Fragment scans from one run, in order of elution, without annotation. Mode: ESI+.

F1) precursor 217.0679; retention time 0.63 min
	116.0695	164
	171.1162	93
	175.0748	87
	181.0605	104
	189.1026	102
	193.9968	93
	199.0735	78
	199.1078	143
	212.0073	98
	217.0678	10000

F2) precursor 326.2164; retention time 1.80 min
	70.0646	78
	88.0750	2303
	114.0908	104
	132.1011	183
	262.1042	87
	280.0778	89
	308.0755	113
	308.1125	270
	308.2052	1205
	326.2172	10000

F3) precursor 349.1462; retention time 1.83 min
	217.1036	1082
	289.1165	62
	303.0946	100
	303.1317	99
	305.1153	82
	305.1451	85
	331.0889	205
	331.1270	369
	331.1625	89
	349.1425	10000

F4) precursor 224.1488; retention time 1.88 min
	164.0706	1824
	164.1059	2561
	178.0493	1731
	178.0852	4422
	188.1069	1679
	196.0595	3103
	196.0969	4108
	206.0443	2802
	206.0790	10000
	206.1152	5990

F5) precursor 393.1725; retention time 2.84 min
	305.1550	66
	331.1713	80
	347.1654	258
	375.1158	52
	375.1549	126
	376.1378	113
	393.1693	10000

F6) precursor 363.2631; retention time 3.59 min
	332.1135	79
	346.1289	107
	346.1649	68
	363.2617	10000

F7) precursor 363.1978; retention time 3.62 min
	345.1443	55
	363.1969	10000

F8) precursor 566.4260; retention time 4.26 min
	565.2806	1013
	566.2766	1313
	566.4242	10000
	566.5346	287

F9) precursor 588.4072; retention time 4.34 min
	588.4059	10000

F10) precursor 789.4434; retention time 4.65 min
	789.4404	10000
	789.5635	319
	789.6213	298

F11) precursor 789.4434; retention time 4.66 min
	789.4393	10000

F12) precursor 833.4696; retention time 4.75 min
	833.4667	10000
	833.6002	439
	833.6640	324

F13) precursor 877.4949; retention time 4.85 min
	316.2222	82
	877.4918	10000

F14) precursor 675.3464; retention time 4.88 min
	133.0847	65
	176.1058	2205
	177.1113	197
	206.1162	205
	216.1001	60
	234.1113	242
	293.1489	67
	601.3439	2407
	602.3465	819
	675.3441	10000

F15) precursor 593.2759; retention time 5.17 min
	140.1061	5283
	141.1093	661
	211.1122	156
	393.2043	250
	447.1767	189
	535.2648	272
	549.1885	135
	574.3665	377
	575.3667	380
	593.2685	10000

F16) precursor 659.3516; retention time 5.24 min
	176.1059	2405
	177.1103	301
	206.1158	340
	234.1109	381
	585.3491	2208
	586.3532	1008
	659.3500	10000

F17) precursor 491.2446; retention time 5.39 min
	110.0957	599
	111.0989	90
	316.2076	52
	447.1949	58
	460.2633	60
	472.3046	386
	473.1748	65
	473.3076	466
	474.3039	68
	491.2392	10000

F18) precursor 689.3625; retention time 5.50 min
	176.1060	4338
	177.1110	559
	206.1163	483
	216.1012	115
	234.1105	399
	293.1493	107
	601.3447	3394
	602.3486	1288
	603.3549	129
	689.3607	10000

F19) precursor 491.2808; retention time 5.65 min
	95.0846	184
	135.0797	187
	217.0834	176
	367.1491	214
	431.1664	172
	445.1847	218
	447.1947	216
	459.1617	184
	473.1725	525
	491.2837	10000

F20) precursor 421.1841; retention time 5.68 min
	315.1575	983
	343.1522	1109
	357.1678	1160
	361.1631	1058
	375.1809	1097
	377.1527	805
	385.1605	1167
	403.1283	844
	403.1719	1812
	421.1885	10000

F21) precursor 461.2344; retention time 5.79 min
	460.2136	104
	460.2834	301
	461.1775	1084
	461.2324	10000

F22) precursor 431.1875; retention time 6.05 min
	114.0667	10000
	367.1895	4503
	373.2182	8703
	413.1987	9831

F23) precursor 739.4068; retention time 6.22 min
	739.4036	10000

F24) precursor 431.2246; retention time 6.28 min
	325.1417	180
	339.1566	128
	353.1724	148
	367.1898	141
	371.1844	162
	385.2025	174
	387.1750	136
	413.1490	157
	413.1957	238
	431.2204	10000

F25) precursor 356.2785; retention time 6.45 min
	355.0533	4038
	355.1066	4836
	356.0552	10000
	356.1124	7554
	356.2569	2269

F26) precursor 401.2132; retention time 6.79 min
	401.2120	10000

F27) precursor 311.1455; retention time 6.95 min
	251.1079	259
	251.1444	251
	265.1214	246
	269.1144	161
	269.1527	157
	283.1282	237
	283.1694	238
	293.1143	224
	293.1500	190
	311.1438	10000

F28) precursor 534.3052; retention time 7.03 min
	222.1484	10000

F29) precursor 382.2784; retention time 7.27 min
	83.0664	1005
	117.0540	1559
	128.1238	893
	139.1105	1968
	143.1051	1497
	183.1363	991
	195.1219	937
	364.1558	2098
	364.1930	1694
	382.2737	10000

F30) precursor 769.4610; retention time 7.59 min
	72.9639	281
	123.9919	247
	133.0992	264
	156.1672	235
	287.1224	244
	535.1786	251
	580.3030	247
	691.4307	1050
	709.4368	5386
	769.4606	10000

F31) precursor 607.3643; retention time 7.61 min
	95.0483	194
	104.1063	340
	106.8482	280
	315.3749	205
	389.0917	199
	437.1866	319
	459.5288	193
	465.8861	251
	561.2772	221
	607.3663	10000

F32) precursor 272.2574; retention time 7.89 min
	104.0698	468
	272.2566	10000

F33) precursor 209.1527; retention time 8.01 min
	181.0994	60
	209.1519	10000

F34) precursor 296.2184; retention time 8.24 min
	264.1912	205
	268.1360	83
	268.1754	51
	281.1306	85
	296.2177	10000

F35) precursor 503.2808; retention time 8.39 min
	89.0590	10000
	107.0850	4865
	109.1006	5273
	121.1007	6508
	133.0856	6608
	135.1165	4906
	151.1476	5019
	203.1050	6109
	257.1527	5992
	485.2393	6307

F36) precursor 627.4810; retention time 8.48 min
	109.1000	8441
	119.0848	5677
	133.1008	9920
	171.1162	8021
	175.1471	5862
	184.0727	10000
	470.1073	5812
	506.8231	5752
	572.8305	7686
	591.2513	5862

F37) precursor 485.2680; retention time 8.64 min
	139.0146	2156
	177.0300	249
	201.0334	304
	213.0510	944
	285.2408	10000
	286.2442	1072
	405.2378	486
	485.2651	378

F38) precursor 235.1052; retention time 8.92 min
	111.0529	1654
	151.0381	4438
	152.0415	92
	235.1049	10000

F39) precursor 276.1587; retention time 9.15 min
	275.0800	228
	275.9983	1179
	276.0922	4019
	276.1577	10000

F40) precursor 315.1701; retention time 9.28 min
	114.9608	324
	116.9734	231
	153.1019	325
	154.1080	4985
	155.1116	388
	170.0851	8945
	171.0886	723
	181.0861	235
	186.1643	416
	315.1700	10000

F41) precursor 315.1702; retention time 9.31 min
	114.9606	190
	115.9668	129
	116.9732	149
	153.1013	220
	154.1076	3320
	170.0847	6157
	181.0857	187
	186.1638	304
	283.1127	262
	315.1688	10000

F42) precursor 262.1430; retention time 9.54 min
	242.0735	68
	262.1427	10000

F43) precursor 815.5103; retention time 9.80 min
	184.0725	88
	423.3439	54
	815.5076	10000

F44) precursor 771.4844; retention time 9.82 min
	184.0721	1279
	185.0756	61
	771.4813	10000

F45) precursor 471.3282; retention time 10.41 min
	97.1002	201
	109.1006	212
	121.1007	207
	133.1000	212
	135.1159	247
	173.1319	211
	189.1638	208
	411.1768	191
	435.3053	291
	471.3277	10000

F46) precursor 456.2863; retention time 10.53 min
	98.0957	1361
	138.1270	341
	156.1375	10000
	398.2433	231
	456.2844	1465

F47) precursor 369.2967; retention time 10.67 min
	368.1027	58
	368.4230	552
	369.1120	1256
	369.2953	10000

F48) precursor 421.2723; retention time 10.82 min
	85.1025	258
	89.0610	519
	133.0875	541
	173.0976	206
	239.1448	254
	265.1584	206
	341.2642	10000
	365.2085	1675
	403.2965	667
	421.2679	9189

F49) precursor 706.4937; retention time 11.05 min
	283.2613	220
	439.1990	1052
	495.2626	10000
	551.3246	8921
	607.3864	2759
	663.4481	412

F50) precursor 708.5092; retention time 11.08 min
	439.1996	827
	495.2628	9829
	497.2634	248
	551.3250	10000
	552.3291	214
	553.3303	201
	607.3875	3643
	663.4511	569

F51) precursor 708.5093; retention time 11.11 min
	227.1989	615
	439.1969	784
	446.3438	509
	472.3591	731
	495.2629	10000
	498.3771	1011
	547.2373	422
	551.3249	9634
	607.3879	3328
	663.4426	395

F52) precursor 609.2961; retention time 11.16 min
	547.2698	387
	548.2722	1053
	549.2733	9482
	577.2675	325
	581.2990	235
	609.2934	10000

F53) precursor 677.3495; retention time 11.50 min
	211.0918	3043
	347.2627	1532
	367.2054	2163
	451.2987	1586
	452.3286	1648
	489.3517	9335
	500.5137	1478
	507.3203	2391
	557.3920	2417
	609.3928	10000

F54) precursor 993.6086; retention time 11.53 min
	201.1110	382
	313.2348	834
	401.2151	382
	481.2757	1565
	535.3204	1339
	681.3770	936
	715.4295	282
	735.4174	469
	881.4719	414
	993.6046	10000

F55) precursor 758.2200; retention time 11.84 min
	91.0565	1888
	149.0439	1802
	167.0543	3552
	225.0418	2136
	239.0935	3210
	299.0598	10000
	344.9738	1683
	355.0677	2081
	359.0263	6201
	415.0341	1658

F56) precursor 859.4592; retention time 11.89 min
	270.9843	1736
	288.9948	241
	301.2079	493
	321.1774	1207
	329.0257	1350
	555.2154	230
	583.2483	10000
	584.2472	428
	603.2163	4014
	859.4542	5962

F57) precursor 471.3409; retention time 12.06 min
	91.0397	111
	116.9151	110
	124.9541	127
	191.0279	1536
	238.7435	111
	363.8626	111
	386.1790	1228
	471.3368	10000

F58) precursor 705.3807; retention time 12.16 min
	130.0378	563
	157.0242	611
	230.1497	520
	271.0592	544
	327.0757	620
	453.2103	1986
	479.3297	576
	571.1245	568
	579.3516	1587
	705.3748	10000

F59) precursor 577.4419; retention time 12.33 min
	325.1599	1282
	326.1631	204
	405.2221	159
	577.4397	10000

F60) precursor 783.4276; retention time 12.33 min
	270.9843	976
	273.1781	910
	329.0259	508
	555.2172	10000
	556.2203	2249
	783.4240	4553

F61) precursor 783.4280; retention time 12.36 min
	270.9841	1135
	273.1782	922
	288.9952	239
	329.0257	516
	555.2171	10000
	556.2203	2362
	557.2200	290
	783.4243	4622

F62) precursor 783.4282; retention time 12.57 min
	270.9844	1069
	273.1786	959
	288.9951	207
	329.0258	495
	555.2175	10000
	556.2207	2512
	557.2184	725
	783.4248	4260

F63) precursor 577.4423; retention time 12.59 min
	90.9625	233
	229.2873	200
	297.1289	1299
	340.3212	204
	351.2465	497
	405.2226	2386
	445.9951	206
	447.3039	1060
	571.3284	223
	577.4419	10000

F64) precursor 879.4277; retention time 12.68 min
	95.9145	206
	270.9840	1685
	321.1788	2053
	329.0251	1278
	355.2208	327
	556.2151	332
	603.2178	10000
	811.4313	333
	879.4241	3853

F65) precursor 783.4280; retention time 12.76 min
	270.9844	998
	273.1784	901
	288.9957	206
	329.0258	417
	555.2174	10000
	556.2203	2312
	783.4245	4668

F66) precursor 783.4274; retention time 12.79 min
	270.9844	1064
	273.1783	966
	329.0257	474
	555.2173	10000
	556.2203	2228
	783.4242	4783

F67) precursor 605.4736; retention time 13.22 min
	167.0457	98
	270.9838	569
	325.1599	2076
	329.0254	1058
	331.0252	160
	447.3035	145
	475.3296	160
	493.2963	100
	519.9996	94
	605.4774	10000

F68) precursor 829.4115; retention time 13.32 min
	270.9836	1133
	273.1784	341
	319.1621	1198
	329.0259	1130
	555.2169	10000
	601.1998	1567
	829.4081	2581

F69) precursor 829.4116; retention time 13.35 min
	270.9836	884
	273.1771	459
	319.1626	1383
	329.0262	1328
	555.2169	10000
	601.2026	1910
	829.4098	2871

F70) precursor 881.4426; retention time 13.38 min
	115.9147	462
	270.9832	2581
	321.1766	1365
	323.1927	1771
	329.0244	1868
	579.2128	671
	603.2158	10000
	605.2312	8413
	629.2166	628
	881.4398	7856

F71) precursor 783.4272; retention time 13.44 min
	270.9829	1031
	273.1772	619
	285.2386	303
	329.0227	393
	491.3937	216
	533.3939	296
	548.7139	310
	555.2162	10000
	557.4083	335
	783.4223	5220

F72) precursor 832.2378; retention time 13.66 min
	91.0564	1633
	167.0543	4009
	221.0828	1873
	225.0411	2495
	239.0933	6421
	285.0081	3264
	299.0595	10000
	344.9754	1816
	355.0672	9829
	359.0262	4800

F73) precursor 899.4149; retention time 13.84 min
	71.8957	375
	168.1912	359
	232.9437	360
	259.8049	361
	270.9845	1165
	321.1788	677
	345.0201	931
	555.2177	7427
	603.2161	5337
	831.4234	10000

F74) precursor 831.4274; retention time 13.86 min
	270.9842	2408
	273.1781	973
	321.1781	1203
	329.0256	1246
	555.2172	10000
	556.2201	2430
	557.2195	471
	603.2169	6611
	604.2196	1918
	831.4240	7222

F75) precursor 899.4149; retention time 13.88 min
	182.8352	435
	232.9458	514
	270.9833	1049
	273.1791	594
	309.7824	336
	321.1776	732
	345.0197	629
	555.2159	7402
	603.2172	5083
	831.4239	10000

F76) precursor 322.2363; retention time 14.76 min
	62.0888	2609
	114.0901	2952
	119.8717	2612
	125.8759	2772
	143.9604	3088
	152.8543	2382
	180.1269	2896
	209.1638	10000

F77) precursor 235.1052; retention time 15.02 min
	111.0527	1697
	151.0379	4850
	175.0743	307
	175.1112	365
	179.1056	761
	189.0897	345
	189.1263	386
	217.0845	359
	217.1209	488
	235.1040	10000

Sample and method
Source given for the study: environmental samples
Mass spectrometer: LTQ Orbitrap Elite
Material: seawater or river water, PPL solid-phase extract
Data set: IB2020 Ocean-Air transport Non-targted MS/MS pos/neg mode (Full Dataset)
